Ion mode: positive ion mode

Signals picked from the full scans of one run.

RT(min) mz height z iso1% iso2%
15.80 468.457 2.1e1 - - -
15.80 523.504 2.1e1 - - -
15.80 725.371 2.0e1 - - -
15.80 286.905 2.0e1 - - -
15.80 542.573 1.8e1 - - -
15.81 223.993 5.8e1 - - -
15.81 576.557 5.6e1 - - -
15.81 618.602 4.8e1 - - -
15.81 540.549 4.3e1 - - -
15.81 715.203 3.0e1 - - -
15.81 284.919 2.6e1 - - -
15.81 648.446 2.3e1 - - -
15.81 587.537 1.8e1 - - -
15.81 514.537 1.6e1 - - -
15.81 969.575 1.6e1 - - -
15.82 341.935 4.2e1 - - -
15.82 602.562 3.8e1 - - -
15.82 610.634 3.2e1 - - -
15.82 572.522 3.1e1 - - -
15.82 558.517 2.3e1 - - -
15.82 637.650 1.7e1 - - -
15.83 550.546 6.1e1 - - -
15.83 562.542 5.4e1 - - -
15.83 186.981 5.0e1 - - -
15.83 648.650 3.8e1 - - -
15.83 563.530 3.4e1 - - -
15.83 639.673 1.7e1 - - -
15.83 494.823 1.6e1 - - -
15.84 590.572 5.8e1 - - -
15.84 596.622 4.0e1 - - -
15.84 650.660 3.3e1 - - -
15.84 607.612 2.6e1 - - -
15.84 549.519 2.6e1 - - -
15.84 635.640 2.2e1 - - -
15.85 534.515 3.6e1 - - -
15.85 628.589 2.4e1 - - -
15.85 527.430 1.7e1 - - -
15.85 101.015 1.5e1 - - -
15.86 560.524 3.4e1 - - -
15.86 595.609 3.2e1 - - -
15.86 520.488 3.1e1 - - -
15.86 569.593 2.5e1 - - -
15.86 686.665 2.3e1 - - -
15.86 626.559 1.7e1 - - -
15.86 510.508 3.8e1 1 51 -
15.86 300.912 2.9e1 - - -
15.86 706.511 2.8e1 - - -
15.86 607.603 2.6e1 - - -
15.86 640.594 2.4e1 1 50 -
15.86 541.562 2.2e1 - - -
15.86 561.531 2.0e1 - - -
15.87 524.523 5.9e1 - - -
15.87 689.493 4.9e1 - - -
15.87 700.657 2.7e1 - - -
15.87 142.995 2.7e1 - - -
15.87 561.520 2.6e1 - - -
15.87 690.692 2.4e1 - - -
15.87 976.591 2.0e1 - - -
15.87 707.503 1.9e1 - - -
15.87 702.692 1.7e1 - - -
15.88 579.576 3.2e1 - - -
15.88 539.550 2.8e1 - - -
15.88 551.537 2.8e1 - - -
15.88 628.577 2.8e1 - - -
15.88 508.498 2.7e1 - - -
15.88 532.493 2.6e1 - - -
15.88 506.475 2.5e1 - - -
15.88 611.639 2.3e1 - - -
15.88 615.572 2.2e1 - - -
15.88 101.011 1.4e1 - - -
15.89 593.593 4.3e1 - - -
15.89 633.423 3.3e1 - - -
15.89 636.639 3.2e1 - - -
15.89 494.467 2.4e1 - - -
15.89 504.450 1.8e1 - - -
15.89 523.508 1.6e1 - - -
15.89 391.283 1.5e1 - - -
15.90 599.420 6.1e1 - - -
15.90 601.426 5.6e1 - - -
15.90 337.189 4.3e1 - - -
15.90 664.676 3.4e1 - - -
15.90 616.421 3.3e1 - - -
15.90 615.421 2.6e1 - - -
15.90 619.437 2.4e1 - - -
15.90 688.676 2.2e1 - - -
15.91 380.213 5.2e1 - - -
15.91 382.210 4.9e1 - - -
15.91 536.526 4.6e1 - - -
15.91 401.295 3.1e1 - - -
15.91 565.553 2.9e1 - - -
15.91 443.342 2.5e1 - - -
15.91 181.130 1.9e1 - - -
15.91 608.620 4.9e1 1 49 -
15.91 588.549 4.5e1 - - -
15.91 574.550 4.2e1 - - -
15.91 512.520 2.8e1 - - -
15.91 547.508 2.1e1 - - -
15.91 651.658 1.8e1 - - -
15.92 550.542 6.4e1 - - -
15.92 538.539 5.9e1 - - -
15.92 616.585 4.7e1 - - -
15.92 581.588 3.8e1 - - -
15.92 644.617 3.4e1 - - -
15.92 660.649 3.3e1 1 63 -
15.92 787.477 2.8e1 - - -
15.92 738.479 2.8e1 - - -
15.92 537.522 2.6e1 - - -
15.92 658.627 2.5e1 - - -
15.92 575.545 2.1e1 - - -
15.92 549.533 2.0e1 - - -
15.93 596.611 4.8e1 - - -
15.93 540.557 4.1e1 - - -
15.93 624.658 4.1e1 - - -
15.93 586.546 2.4e1 - - -
15.93 649.660 2.3e1 - - -
15.93 831.520 2.0e1 - - -
15.93 716.203 1.9e1 2 88 -
15.93 665.676 1.5e1 - - -
15.94 590.575 6.2e1 - - -
15.94 186.985 5.2e1 - - -
15.94 568.582 5.0e1 - - -
15.94 554.569 5.0e1 - - -
15.94 100.014 2.6e1 - - -
15.94 140.967 2.3e1 - - -
15.94 484.493 2.2e1 - - -
15.94 453.802 2.0e1 - - -
15.94 494.813 1.9e1 - - -
15.94 165.999 1.7e1 - - -
15.94 393.219 1.6e1 - - -
15.95 523.369 4.3e1 - - -
15.95 579.564 4.1e1 - - -
15.95 829.495 3.0e1 - - -
15.95 589.553 2.9e1 - - -
15.95 539.541 2.7e1 - - -
15.95 809.557 2.5e1 - - -
15.95 532.484 2.3e1 - - -
15.96 808.564 5.8e1 - - -
15.96 612.492 5.3e1 - - -
15.96 638.669 2.7e1 - - -
15.96 645.610 2.4e1 - - -
15.96 445.318 2.1e1 - - -
15.96 730.730 1.7e1 - - -
15.96 415.218 1.6e1 - - -
15.97 632.622 5.0e1 - - -
15.97 582.593 4.4e1 - - -
15.97 591.577 2.5e1 - - -
15.97 666.699 2.5e1 - - -
15.97 623.645 2.4e1 - - -
15.97 555.572 2.4e1 - - -
15.97 679.702 1.5e1 - - -
15.97 145.957 3.0e1 - - -
15.97 664.665 2.7e1 - - -
15.97 413.275 2.1e1 - - -
15.97 654.597 1.9e1 - - -
15.98 815.533 5.1e1 - - -
15.98 658.633 2.9e1 - - -
15.98 607.597 2.8e1 - - -
15.98 142.992 2.8e1 - - -
15.98 652.685 2.6e1 - - -
15.98 635.645 2.5e1 - - -
15.98 102.131 1.5e1 - - -
15.99 526.537 3.9e1 - - -
15.99 520.496 3.4e1 - - -
15.99 650.675 3.1e1 - - -
15.99 597.607 2.3e1 - - -
15.99 589.563 1.9e1 - - -
16.00 606.605 5.9e1 - - -
16.00 620.618 5.7e1 - - -
16.00 615.417 5.6e1 - - -
16.00 649.420 5.3e1 - - -
16.00 435.296 4.6e1 - - -
16.00 610.629 4.2e1 - - -
16.00 646.633 3.6e1 - - -
16.00 317.216 3.6e1 - - -
16.00 577.549 3.2e1 - - -
16.00 181.126 3.0e1 - - -
16.00 603.571 3.0e1 - - -
16.00 656.614 2.2e1 - - -
16.00 523.507 2.0e1 - - -
16.00 561.526 1.6e1 - - -
16.00 684.659 1.4e1 - - -
16.01 633.417 6.3e1 - - -
16.01 616.419 6.0e1 - - -
16.01 339.347 2.5e1 - - -
16.01 617.588 2.4e1 - - -
16.01 399.304 2.1e1 - - -
16.02 574.546 3.5e1 - - -
16.02 228.201 3.4e1 - - -
16.02 677.672 1.7e1 - - -
16.02 590.566 5.6e1 - - -
16.02 634.636 4.7e1 - - -
16.02 549.525 3.4e1 - - -
16.02 300.909 2.9e1 - - -
16.02 553.568 2.8e1 - - -
16.02 569.601 2.6e1 - - -
16.02 518.475 2.2e1 - - -
16.02 163.999 2.0e1 - - -
16.03 524.524 5.4e1 1 35 -
16.03 113.970 3.9e1 - - -
16.03 250.184 3.3e1 - - -
16.03 332.299 3.3e1 - - -
16.03 609.616 3.0e1 - - -
16.03 103.958 2.1e1 - - -
16.03 532.497 1.9e1 - - -
16.03 166.000 1.7e1 - - -
16.03 659.632 1.7e1 - - -
16.03 407.347 1.6e1 - - -
16.03 500.525 1.5e1 - - -
16.04 410.239 5.3e1 - - -
16.04 146.987 3.7e1 - - -
16.04 686.660 2.2e1 - - -
16.04 504.447 1.9e1 - - -
16.04 495.477 1.7e1 - - -
16.05 410.244 5.2e1 - - -
16.05 636.642 4.4e1 - - -
16.05 624.641 3.8e1 - - -
16.05 222.155 3.3e1 - - -
16.05 577.557 2.8e1 - - -
16.05 200.171 2.3e1 - - -
16.05 533.491 1.9e1 - - -
16.05 142.966 1.7e1 - - -
16.05 245.891 1.4e1 - - -
16.06 646.638 4.5e1 - - -
16.06 632.623 4.5e1 - - -
16.06 540.559 4.1e1 - - -
16.06 901.562 2.7e1 - - -
16.07 622.630 5.7e1 - - -
16.07 638.662 3.8e1 - - -
16.07 621.617 3.3e1 - - -
16.07 413.267 1.9e1 - - -
16.08 608.614 5.4e1 - - -
16.08 524.518 3.9e1 - - -
16.08 662.659 3.2e1 - - -
16.08 610.625 3.2e1 - - -
16.08 520.485 2.9e1 - - -
16.08 666.689 2.5e1 - - -
16.08 586.545 2.0e1 - - -
16.08 112.090 1.9e1 - - -
16.08 559.508 1.4e1 - - -
16.08 579.576 3.6e1 - - -
16.08 674.659 3.1e1 - - -
16.08 629.581 2.5e1 - - -
16.08 506.471 2.3e1 - - -
16.08 482.477 2.2e1 - - -
16.08 589.551 2.1e1 - - -
16.08 519.467 1.9e1 - - -
16.08 102.127 1.7e1 - - -
16.08 661.643 1.6e1 - - -
16.08 687.671 1.4e1 - - -
16.09 538.541 5.4e1 - - -
16.09 806.555 3.3e1 - - -
16.09 804.554 2.5e1 - - -
16.09 484.491 2.2e1 - - -
16.09 563.543 2.2e1 - - -
16.09 561.519 2.1e1 - - -
16.09 514.541 1.9e1 - - -
16.10 618.596 5.0e1 - - -
16.10 508.487 3.1e1 - - -
16.10 560.521 2.7e1 - - -
16.10 715.206 2.5e1 - - -
16.10 158.963 1.8e1 - - -
16.10 700.682 1.8e1 - - -
16.10 481.446 1.6e1 - - -
16.11 554.566 4.9e1 - - -
16.11 588.559 4.5e1 - - -
16.11 646.627 3.8e1 - - -
16.11 593.602 3.3e1 - - -
16.11 551.541 3.2e1 - - -
16.11 664.687 3.0e1 - - -
16.11 445.330 2.8e1 - - -
16.11 927.246 2.6e1 - - -
16.11 649.666 2.4e1 - - -
16.11 507.462 1.8e1 - - -
16.12 564.556 6.4e1 - - -
16.12 583.429 4.4e1 - - -
16.12 633.424 3.0e1 - - -
16.12 650.667 3.0e1 - - -
16.12 539.550 2.6e1 - - -
16.12 686.670 2.0e1 - - -
16.12 626.663 1.6e1 - - -
16.12 649.432 1.4e1 - - -
16.12 217.110 1.4e1 - - -
16.13 583.612 2.6e1 - - -
16.13 577.556 2.3e1 - - -
16.13 646.457 1.7e1 - - -
16.13 611.644 1.6e1 - - -
16.13 558.498 1.6e1 - - -
16.13 542.580 1.5e1 - - -
16.13 659.645 1.4e1 - - -
16.13 568.586 6.1e1 - - -
16.13 453.791 2.6e1 - - -
16.13 494.473 2.3e1 - - -
16.14 534.509 3.3e1 - - -
16.14 602.438 3.2e1 - - -
16.14 709.466 2.8e1 - - -
16.14 145.958 2.3e1 - - -
16.14 487.364 1.7e1 - - -
16.15 141.001 3.9e1 - - -
16.15 630.606 3.6e1 - - -
16.15 553.554 3.2e1 - - -
16.15 546.510 3.1e1 - - -
16.15 638.646 2.8e1 - - -
16.15 672.642 2.4e1 - - -
16.15 339.348 2.4e1 - - -
16.15 163.994 1.5e1 - - -
16.15 716.210 1.4e1 - - -
16.16 636.650 5.0e1 - - -
16.16 406.330 4.1e1 - - -
16.16 624.638 3.6e1 - - -
16.16 571.491 2.0e1 - - -
16.16 181.130 1.7e1 - - -
16.16 470.479 1.6e1 - - -
16.17 617.433 4.8e1 1 48 -
16.17 550.535 4.7e1 - - -
16.17 616.591 4.1e1 - - -
16.17 652.677 2.6e1 - - -
16.17 702.699 1.7e1 - - -
16.17 217.115 1.6e1 - - -
16.17 668.623 1.6e1 - - -
16.18 522.495 3.2e1 - - -
16.18 341.934 3.2e1 - - -
16.18 676.676 2.8e1 - - -
16.18 666.699 2.2e1 - - -
16.18 656.631 1.9e1 - - -
16.18 136.027 1.6e1 - - -
16.18 273.178 1.5e1 - - -
16.19 582.600 5.1e1 1 47 -
16.19 406.336 3.7e1 - - -
16.19 630.596 3.7e1 - - -
16.19 662.652 3.4e1 - - -
16.19 577.551 2.9e1 - - -
16.19 508.488 2.5e1 - - -
16.19 690.686 2.5e1 - - -
16.19 555.583 2.1e1 - - -
16.19 451.273 1.6e1 - - -
16.19 290.211 4.8e1 - - -
16.19 617.423 4.7e1 - - -
16.19 536.523 4.5e1 - - -
16.19 633.618 2.9e1 - - -
16.19 619.604 2.7e1 - - -
16.19 607.611 2.6e1 - - -
16.19 640.594 2.0e1 - - -
16.19 158.967 1.9e1 - - -
16.20 646.640 3.9e1 - - -
16.20 268.240 2.7e1 - - -
16.20 250.183 2.1e1 - - -
16.20 927.254 2.0e1 - - -
16.20 675.669 1.9e1 - - -
16.21 550.539 5.1e1 - - -
16.21 644.625 3.0e1 - - -
16.22 604.588 5.7e1 - - -
16.22 182.195 3.8e1 - - -
16.22 579.574 3.8e1 - - -
16.22 496.490 3.0e1 1 40 -
16.22 528.553 1.7e1 - - -
16.22 228.201 1.7e1 - - -
16.23 618.605 5.2e1 - - -
16.23 524.523 4.6e1 - - -
16.23 143.963 4.1e1 - - -
16.23 610.624 4.0e1 - - -
16.23 473.360 1.4e1 - - -
16.24 551.532 3.4e1 - - -
16.24 609.612 2.5e1 - - -
16.24 676.689 2.4e1 - - -
16.24 500.532 1.6e1 - - -
16.24 662.670 3.5e1 - - -
16.24 553.559 3.0e1 - - -
16.24 494.815 2.1e1 - - -
16.24 677.683 2.1e1 - - -
16.24 686.671 2.0e1 - - -
16.24 523.499 1.5e1 - - -
16.25 371.275 1.9e1 - - -
16.25 651.675 1.8e1 - - -
16.25 470.469 1.6e1 - - -
16.26 562.539 4.2e1 - - -
16.26 616.583 3.8e1 1 44 -
16.26 593.583 3.7e1 - - -
16.26 572.506 2.9e1 - - -
16.26 551.542 2.7e1 - - -
16.26 413.283 2.6e1 - - -
16.26 630.197 2.4e1 - - -
16.26 643.214 2.2e1 - - -
16.26 649.132 2.2e1 - - -
16.27 628.207 6.3e1 - - -
16.27 510.504 3.5e1 - - -
16.27 633.631 2.4e1 - - -
16.27 558.517 1.9e1 1 58 -
16.27 113.966 1.8e1 - - -
16.28 338.348 6.4e1 1 30 -
16.28 554.573 4.5e1 - - -
16.28 642.224 2.8e1 - - -
16.28 575.543 2.3e1 - - -
16.28 453.780 1.9e1 - - -
16.28 702.697 1.7e1 - - -
16.28 415.305 1.6e1 - - -
16.29 552.561 5.2e1 - - -
16.29 341.943 3.3e1 - - -
16.29 518.349 2.7e1 - - -
16.29 567.573 2.7e1 - - -
16.29 570.596 2.4e1 - - -
